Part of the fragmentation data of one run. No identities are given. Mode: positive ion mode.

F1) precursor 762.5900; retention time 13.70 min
184.010   100
184.990   33
186.002   10
378.297   3
577.524   65
621.470   3
727.319   6
744.423   8
745.415   13

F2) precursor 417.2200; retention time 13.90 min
119.041   100
120.029   69
121.043   19
126.997   7
132.994   5
270.233   9
278.056   5
279.060   7
295.086   6
296.075   17
297.079   26
347.218   6
361.130   8
371.164   4
398.249   5
399.223   22
400.245   4
417.225   7

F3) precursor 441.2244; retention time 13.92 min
119.039   100
133.013   8
145.048   9
171.007   4
243.043   18
315.157   3
321.095   53
367.165   11
381.164   8
385.172   4
397.178   8
405.257   3
422.317   4
423.300   24
424.277   10
441.226   3

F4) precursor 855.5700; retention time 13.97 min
793.589   4
794.602   32
795.550   100
796.298   3
837.587   90
838.532   96
839.212   5

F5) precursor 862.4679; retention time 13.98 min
90.084   44
145.047   39
175.964   50
184.073   100
189.840   48
194.894   46
211.946   40
266.880   47
336.822   43
361.404   42
406.244   40
432.520   39
452.409   46
527.885   44
588.264   55
679.124   41
854.466   46

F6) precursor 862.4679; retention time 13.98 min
677.579   7
775.553   4
827.417   100
844.487   9
845.483   9

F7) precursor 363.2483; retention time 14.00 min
233.146   4
293.148   24
303.220   100
331.203   15
345.192   6

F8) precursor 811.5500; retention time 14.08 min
750.569   9
751.516   69
793.580   51
794.503   100
795.242   4

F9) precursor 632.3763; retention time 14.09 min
219.030   9
259.121   36
323.164   3
337.119   4
341.157   4
393.159   12
409.157   7
423.319   4
437.346   6
447.125   8
485.195   8
503.179   19
541.288   100
559.262   56
572.381   11
597.351   46
614.441   11
615.381   73

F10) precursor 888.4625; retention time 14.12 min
419.233   9
493.228   100
569.269   9
703.369   38
737.300   26
777.402   75
871.394   11

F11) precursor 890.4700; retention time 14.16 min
419.296   5
420.281   10
421.280   7
493.270   39
494.221   84
495.233   60
570.319   8
571.336   6
704.453   18
705.365   55
738.352   19
739.322   33
778.392   24
779.392   100
855.539   32
872.472   19
873.553   33
890.473   14

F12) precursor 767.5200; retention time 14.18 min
626.533   4
706.557   5
707.492   36
749.542   21
750.487   100

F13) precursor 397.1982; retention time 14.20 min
119.049   33
133.007   6
135.039   6
149.034   5
157.080   5
171.079   6
173.046   7
185.046   4
199.079   18
207.051   12
217.063   15
245.080   5
263.068   100
263.707   4
277.068   4

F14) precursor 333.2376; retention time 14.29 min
233.131   10
249.191   6
263.163   100
277.164   8
287.275   6
297.160   5
303.248   10
305.278   5
314.316   5
315.215   49
316.237   4

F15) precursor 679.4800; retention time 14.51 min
618.476   3
619.448   12
661.548   36
662.438   100
663.136   4

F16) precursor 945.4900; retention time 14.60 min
475.294   20
476.266   15
493.245   78
494.213   100
570.384   5
685.370   5
738.414   9
741.332   9
742.443   40
759.450   9
760.464   43
777.473   11
778.466   61
892.261   5
910.432   51
927.519   18
928.448   43
929.141   26

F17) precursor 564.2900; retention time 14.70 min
324.233   4
342.343   14
403.083   4
404.229   14
413.162   38
421.417   5
422.233   8
477.343   11
488.286   15
491.335   4
508.343   6
528.322   4
529.319   7
534.326   6
541.340   7
546.314   51
547.296   100
555.725   4

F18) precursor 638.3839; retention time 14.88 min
184.008   7
578.462   6
620.439   100
621.424   58

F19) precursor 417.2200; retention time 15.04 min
119.031   100
120.029   73
121.029   21
126.973   7
133.004   5
278.106   4
279.073   11
281.067   4
295.052   5
296.069   19
297.069   31
347.190   6
361.113   9
371.202   4
381.186   6
399.237   25
400.987   6
417.216   5

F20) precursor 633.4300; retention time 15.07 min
573.395   52
616.398   100
617.406   13

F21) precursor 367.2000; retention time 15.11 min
297.067   100
311.101   4
331.176   82
339.145   6
349.219   16
350.223   3

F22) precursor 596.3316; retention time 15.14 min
184.018   100

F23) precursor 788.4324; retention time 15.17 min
183.996   22
393.192   4
419.196   9
603.540   13
619.315   3
677.350   36
753.363   100
753.995   4

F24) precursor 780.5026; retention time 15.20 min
191.043   4
235.087   18
247.170   5
279.095   7
291.211   21
317.213   3
323.131   4
335.231   11
637.364   5
719.551   6
720.515   50
762.617   6
763.503   100
764.186   4

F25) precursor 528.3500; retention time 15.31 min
385.255   7
386.259   14
387.253   30
485.331   100
510.288   5

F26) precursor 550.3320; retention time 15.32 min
265.123   19
409.257   6
427.275   4
461.936   3
463.263   4
506.215   13
507.232   70
514.381   3
532.336   21
533.330   100
541.317   5

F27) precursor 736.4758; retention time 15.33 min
235.043   10
247.149   3
279.072   4
291.167   15
335.204   8
593.305   5
675.550   3
676.474   41
719.449   100
720.084   4

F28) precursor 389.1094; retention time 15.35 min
287.205   7
297.066   22
315.118   11
317.227   8
319.259   7
331.247   6
332.154   6
333.122   42
342.271   9
343.173   13
345.214   7
351.173   20
352.247   17
353.217   39
361.040   14
370.304   58
371.245   100
372.201   19

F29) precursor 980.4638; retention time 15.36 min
226.974   17
493.223   100
511.268   24
549.344   4
577.567   4
737.333   12
777.384   96
795.397   77
796.194   3
917.400   3
920.679   3
945.490   10
962.481   17
963.446   18

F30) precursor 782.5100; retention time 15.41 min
184.060   6
235.068   24
236.080   11
247.169   6
279.100   10
280.089   7
291.190   23
292.203   22
293.204   7
335.231   11
336.229   12
599.525   5
638.423   6
639.329   7
722.528   7
723.522   32
764.486   47
765.527   100

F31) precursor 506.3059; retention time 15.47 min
265.144   8
325.032   3
407.187   9
408.242   4
488.341   13
489.299   100
489.920   4

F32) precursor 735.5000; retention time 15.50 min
235.018   4
291.264   6
675.448   100
718.427   94
719.421   11

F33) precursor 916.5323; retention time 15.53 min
194.939   5
235.125   5
238.957   11
247.124   13
283.000   47
289.224   6
291.153   50
299.101   7
317.230   9
326.995   21
335.164   24
343.176   5
371.092   7
415.080   5
459.161   8
773.336   12
898.679   5
899.495   100

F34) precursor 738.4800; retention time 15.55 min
191.029   4
235.055   19
236.048   11
237.068   5
247.151   4
248.149   5
279.089   8
280.092   6
291.187   20
292.188   21
293.193   10
335.220   9
336.223   10
337.224   6
594.329   5
595.313   9
720.443   19
721.473   100

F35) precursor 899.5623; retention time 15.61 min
296.146   19
340.221   19
440.320   17
471.347   18
484.328   28
515.349   19
528.391   42
572.445   43
616.439   31
660.483   44
720.489   18
748.543   100
751.411   24
764.502   25
765.489   18
792.574   27
808.557   60
882.599   19

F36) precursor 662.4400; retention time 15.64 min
177.068   4
205.064   6
247.186   5
291.205   20
317.233   3
335.222   15
421.238   3
491.278   20
529.409   4
550.358   13
551.342   40
573.421   5
617.447   100
618.422   13
627.492   3
644.462   8
645.422   26

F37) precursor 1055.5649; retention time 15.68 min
361.227   28
413.226   46
502.257   68
554.274   100

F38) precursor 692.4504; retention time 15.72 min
191.032   4
235.058   15
236.061   6
247.149   4
279.078   7
280.088   4
291.183   14
292.179   15
323.101   3
335.226   8
336.219   10
549.288   5
550.285   9
633.448   4
675.557   11
676.443   100
677.052   4

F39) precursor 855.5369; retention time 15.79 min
296.126   25
340.196   23
384.248   17
440.315   27
471.284   24
484.323   38
515.412   19
528.399   52
572.400   38
616.434   43
660.467   16
704.497   100
707.432   19
720.492   24
721.435   28
748.544   24
764.516   54
838.551   19

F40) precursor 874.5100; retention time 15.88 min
197.058   7
235.103   7
241.083   10
247.135   9
283.008   9
284.998   34
291.174   43
292.204   8
299.140   7
317.236   6
329.133   14
335.198   25
689.648   41
731.427   14
839.503   6
856.522   15
857.496   100
874.521   19

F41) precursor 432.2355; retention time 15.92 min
279.194   4
304.249   3
317.202   24
318.272   9
320.970   3
361.223   46
362.236   17
386.235   3
413.418   3
414.326   13
415.175   100

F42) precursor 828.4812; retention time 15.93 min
194.980   11
235.037   8
238.998   14
247.149   14
255.089   7
283.025   62
291.173   68
299.133   8
317.187   11
327.063   23
335.185   37
371.039   9
415.084   8
459.163   6
685.298   22
810.524   9
811.464   100
812.471   11

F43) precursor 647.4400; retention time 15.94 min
191.015   4
235.049   13
247.139   3
279.089   6
291.168   20
323.128   4
335.213   12
505.244   15
587.396   53
630.374   100
631.407   62

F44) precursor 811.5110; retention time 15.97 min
296.152   38
310.169   17
340.212   28
384.246   20
428.283   17
440.323   27
471.282   26
484.347   58
515.383   26
528.383   42
572.433   48
616.465   18
660.449   100
676.479   21
677.437   29
704.493   21
720.492   59
794.505   19

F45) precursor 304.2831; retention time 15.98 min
74.010   6
118.133   5
122.046   81
175.148   3
233.206   6
234.115   6
242.215   15
243.186   7
244.170   16
248.086   12
249.188   9
256.213   100
257.198   9
285.283   7
286.245   65
287.111   55

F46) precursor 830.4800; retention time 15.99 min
196.976   7
235.074   8
241.106   9
247.200   13
255.113   7
283.043   15
284.134   9
285.039   48
291.197   55
292.187   12
299.150   9
329.148   17
335.230   29
336.253   8
687.366   12
812.496   26
813.490   100
814.483   12

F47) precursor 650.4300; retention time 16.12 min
191.035   7
235.057   25
236.067   14
237.060   6
279.079   10
280.096   7
291.178   25
292.178   30
293.173   10
323.076   5
335.229   12
336.212   18
337.213   8
505.265   6
506.251   21
507.327   18
632.406   56
633.406   100

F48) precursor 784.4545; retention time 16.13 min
194.965   12
235.052   8
238.990   11
247.125   15
255.064   7
273.157   5
279.147   7
283.026   69
291.151   68
299.148   7
317.218   10
327.019   22
335.201   38
371.061   10
415.185   6
459.200   5
641.275   30
767.414   100

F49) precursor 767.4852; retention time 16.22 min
296.156   44
340.201   35
384.234   25
427.304   19
440.293   53
471.314   37
484.365   41
515.305   25
528.368   57
559.327   23
572.408   23
616.429   100
632.452   21
633.401   25
660.476   21
676.458   58
704.443   20
750.470   27

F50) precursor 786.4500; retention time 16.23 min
184.007   33
196.984   11
235.058   8
240.999   11
247.142   17
283.007   16
284.014   8
285.043   54
291.144   69
292.153   12
299.184   7
317.195   8
329.057   19
335.200   32
373.105   7
643.265   24
768.392   20
769.386   100

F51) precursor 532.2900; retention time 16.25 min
359.188   4
360.199   7
389.288   30
390.268   79
391.234   100
391.913   5
486.345   27
487.343   7
514.308   3

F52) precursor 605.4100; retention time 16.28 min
191.026   4
209.041   4
235.042   16
236.056   5
247.142   3
279.072   7
291.175   17
292.181   10
335.187   11
336.202   8
461.198   21
462.206   16
587.393   34
588.366   100
589.000   4

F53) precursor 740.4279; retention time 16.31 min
150.938   12
194.975   12
209.013   6
235.060   7
238.971   11
247.145   15
255.080   7
283.012   55
291.179   68
317.179   8
327.030   18
335.191   35
371.040   10
415.063   7
597.253   38
599.441   7
722.419   8
723.391   100

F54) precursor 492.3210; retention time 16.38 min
421.300   8
422.310   5
435.191   5
436.219   26
474.316   12
475.268   100
475.889   4
483.933   26

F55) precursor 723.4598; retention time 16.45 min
239.098   20
296.155   55
340.194   34
384.219   22
427.297   26
428.257   25
440.303   46
471.330   40
484.346   56
515.293   39
528.391   25
559.333   20
572.405   100
589.347   27
616.432   20
632.428   53
660.421   26
706.440   50

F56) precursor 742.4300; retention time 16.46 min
152.936   14
196.968   9
235.148   7
241.001   9
247.125   14
283.054   8
285.022   49
289.216   6
291.168   62
292.152   8
299.119   6
317.177   6
329.055   16
335.199   30
373.109   7
599.258   33
724.328   5
725.390   100

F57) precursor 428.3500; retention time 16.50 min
210.144   10
243.131   7
271.155   12
284.999   10
298.984   68
318.873   28
340.987   33
353.974   12
355.062   76
372.170   12
381.251   7
382.205   100
392.232   8
393.211   11
397.273   38
410.284   60
411.197   55
420.320   9

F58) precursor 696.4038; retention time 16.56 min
150.936   30
165.036   7
195.003   10
209.051   11
235.087   5
239.007   13
247.148   15
253.071   7
255.113   7
279.201   6
283.040   51
291.210   64
327.085   20
335.214   34
371.144   9
553.244   67
678.447   9
679.393   100

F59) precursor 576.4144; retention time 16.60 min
288.245   6
289.257   7
367.362   7
435.308   12
461.321   19
475.331   12
487.403   9
520.376   37
521.358   9
530.239   17
531.351   20
532.513   7
533.233   57
534.323   10
541.338   20
558.375   78
559.389   100
567.414   11

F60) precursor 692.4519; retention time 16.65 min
183.964   6
235.014   7
279.168   5
291.155   15
335.272   8
549.378   5
581.269   13
586.299   12
632.493   6
674.333   10
675.421   100
676.106   3

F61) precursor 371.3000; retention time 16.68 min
227.095   34
228.090   44
315.154   4
353.405   15
354.230   100
355.047   5

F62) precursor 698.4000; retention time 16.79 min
152.927   25
165.038   6
196.939   7
209.062   6
235.034   6
241.007   8
247.134   11
253.076   5
255.080   5
285.010   45
291.168   57
292.139   8
329.066   17
335.186   30
373.080   7
554.297   6
555.211   52
681.329   100

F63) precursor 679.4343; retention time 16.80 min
239.142   22
252.167   18
283.161   16
296.187   62
340.217   34
384.258   25
396.271   20
427.333   32
440.350   56
471.320   43
484.384   19
515.338   38
528.405   100
545.335   22
572.425   19
588.428   37
616.417   24
662.468   36

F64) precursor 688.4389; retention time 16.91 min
469.278   18
503.362   10
559.311   5
577.242   40
590.440   12
597.362   13
615.342   23
626.115   5
629.439   7
632.312   15
642.460   5
645.418   6
652.502   18
653.389   21
658.455   6
670.386   85
671.435   100
679.165   8

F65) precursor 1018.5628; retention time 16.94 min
493.268   19
516.563   12
549.318   67
637.329   17
690.837   14
758.536   20
777.406   100
815.559   13
833.430   89
895.486   23
937.012   13
949.574   13
958.488   13
973.745   14
983.513   35
1000.043   35
1000.700   83
1001.519   72

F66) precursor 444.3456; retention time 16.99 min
185.067   8
244.241   9
270.250   70
271.220   6
273.116   7
288.258   11
304.207   6
314.179   64
315.139   10
360.258   7
370.256   87
371.226   16
384.260   6
388.260   46
398.238   13
408.322   8
426.329   84
427.274   100

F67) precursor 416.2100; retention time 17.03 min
119.085   100
120.088   55

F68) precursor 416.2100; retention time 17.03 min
91.067   4
119.043   100
120.036   59
126.991   8
128.013   3
133.015   5
133.997   3
234.068   3
277.071   4
278.050   7
280.071   4
295.067   17
296.084   27
398.244   7
399.256   6

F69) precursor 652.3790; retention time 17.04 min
150.938   39
165.040   9
184.022   9
195.009   9
209.070   14
238.989   11
247.173   11
253.094   8
259.121   7
283.051   49
291.185   54
297.096   6
317.228   6
327.059   21
335.212   37
509.206   100
634.590   7
635.381   88

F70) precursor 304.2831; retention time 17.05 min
74.074   6
118.141   5
122.023   75
233.159   3
242.241   8
248.208   9
256.235   100
257.193   6
258.209   4
259.176   3
260.272   4
268.279   4
285.224   6
286.228   80
287.140   24

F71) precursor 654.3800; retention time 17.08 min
150.957   17
152.934   36
209.032   16
233.088   14
259.096   18
283.029   15
285.029   45
291.169   56
292.176   20
329.051   19
335.197   41
510.204   31
511.191   100
518.304   21
597.336   21
598.350   23
636.378   37
637.339   94

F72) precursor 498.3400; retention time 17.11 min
184.001   78
184.999   34
186.018   22
428.296   4
441.205   17
442.201   12
455.317   4
478.319   5
479.323   23
480.320   100
481.279   6
498.333   16

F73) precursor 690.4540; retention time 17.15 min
184.060   40
305.179   11
447.195   17
505.260   19
549.566   18
561.320   13
587.410   55
592.593   11
599.254   10
617.285   34
630.420   10
634.409   15
654.419   21
655.441   33
660.385   10
672.337   100
673.371   98
681.670   11

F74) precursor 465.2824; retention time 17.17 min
237.087   7
255.144   4
353.187   14
391.242   10
409.219   7
419.230   5
437.262   100
447.295   22

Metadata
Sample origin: Homo sapiens
Acquired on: LTQ Orbitrap Velos
Preparation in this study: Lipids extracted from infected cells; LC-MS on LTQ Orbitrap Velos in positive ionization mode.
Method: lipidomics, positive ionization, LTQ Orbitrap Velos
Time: 72 h post-infection
Treatment: icSARS-CoV infection
Dose: MOI 5
Strain: 2B4
Material: cells
Title: Lipidomics charactarization of SARS infected 2B4 cells positive ionization
MassIVE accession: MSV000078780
